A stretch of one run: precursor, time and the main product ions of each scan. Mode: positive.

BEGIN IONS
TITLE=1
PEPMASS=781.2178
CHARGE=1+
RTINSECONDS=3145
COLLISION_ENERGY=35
549.1481 100
301.1311 80
286.1093 8
463.1214 8
533.3314 5
695.2942 4
258.1916 4
505.1053 3
END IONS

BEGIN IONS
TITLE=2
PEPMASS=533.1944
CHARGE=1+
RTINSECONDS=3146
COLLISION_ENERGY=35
403.0563 100
515.3620 47
261.1869 22
514.5226 17
271.1426 8
326.2111 7
489.2878 3
487.1118 3
END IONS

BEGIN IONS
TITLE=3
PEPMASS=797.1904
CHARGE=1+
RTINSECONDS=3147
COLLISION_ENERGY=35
519.1998 100
271.0671 52
520.1894 12
549.1967 6
433.1234 5
272.0883 5
651.2250 4
261.1050 3
END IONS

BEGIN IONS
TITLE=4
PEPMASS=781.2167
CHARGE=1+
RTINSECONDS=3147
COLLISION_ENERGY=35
549.1578 100
301.1263 78
286.1451 8
463.1873 8
533.3165 6
258.0440 4
505.2006 4
695.2200 3
END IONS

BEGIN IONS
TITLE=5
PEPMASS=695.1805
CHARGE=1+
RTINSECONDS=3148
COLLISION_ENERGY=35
315.1587 100
563.1158 49
662.4326 8
299.1855 6
447.3637 5
676.3150 4
END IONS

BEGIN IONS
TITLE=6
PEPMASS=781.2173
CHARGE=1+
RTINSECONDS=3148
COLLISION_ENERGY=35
549.1473 100
301.1836 82
463.1434 10
286.1754 8
533.1871 6
258.1107 5
695.2331 4
505.2639 3
END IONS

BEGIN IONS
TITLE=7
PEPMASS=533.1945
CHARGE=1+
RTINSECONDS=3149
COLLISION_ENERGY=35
516.2709 100
404.1707 84
515.3389 57
403.1213 32
261.1013 31
271.0988 18
490.3633 15
513.3447 13
434.3111 13
272.2213 13
472.3759 11
262.1559 10
285.2100 10
506.3471 10
489.3099 9
498.5015 9
448.3842 9
309.2582 9
487.4255 8
186.9861 8
286.2717 8
327.2432 8
END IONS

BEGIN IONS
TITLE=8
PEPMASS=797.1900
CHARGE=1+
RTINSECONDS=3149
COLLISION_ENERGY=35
520.1813 100
519.1834 57
271.0635 56
272.0968 36
521.2567 20
550.2183 8
652.2181 5
434.1324 5
712.2079 4
433.0871 4
273.1940 3
780.1988 3
END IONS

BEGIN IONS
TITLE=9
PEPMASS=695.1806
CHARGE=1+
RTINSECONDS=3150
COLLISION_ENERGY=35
315.1516 100
563.2476 46
299.1460 7
447.3254 7
676.3911 4
609.1128 4
END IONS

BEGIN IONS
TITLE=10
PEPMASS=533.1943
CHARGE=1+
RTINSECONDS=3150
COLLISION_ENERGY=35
516.4481 100
515.5350 92
404.1663 91
261.2329 41
271.2620 24
524.7308 17
403.1865 14
473.3044 12
512.4133 11
285.2764 11
519.2797 10
327.3214 10
272.2946 10
495.3173 10
354.0338 9
520.6358 8
425.4815 8
321.1036 8
491.0801 7
356.9816 7
498.4504 7
221.0626 7
END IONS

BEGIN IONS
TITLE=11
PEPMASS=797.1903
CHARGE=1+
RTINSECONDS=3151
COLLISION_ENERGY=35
520.1481 100
519.1772 59
271.0426 52
272.0833 31
521.2587 30
550.1810 7
273.1082 7
434.0457 7
652.1804 6
261.1243 4
433.0603 4
780.2757 3
END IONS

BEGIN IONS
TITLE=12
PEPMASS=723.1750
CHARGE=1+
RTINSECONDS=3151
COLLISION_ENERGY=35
301.1230 100
549.1782 21
286.0568 12
637.1354 11
258.1919 6
705.2910 4
271.0818 3
704.2372 3
END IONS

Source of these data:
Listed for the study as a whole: Petroselinum crispum, blank sample
Acquired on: LTQ-FT (Thermo Fisher Scientific)
Sample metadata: organism: Petroselinum crispum; cultivar: Paramount; tissue: shoot
Project: LC-MS analysis of parsley
Repository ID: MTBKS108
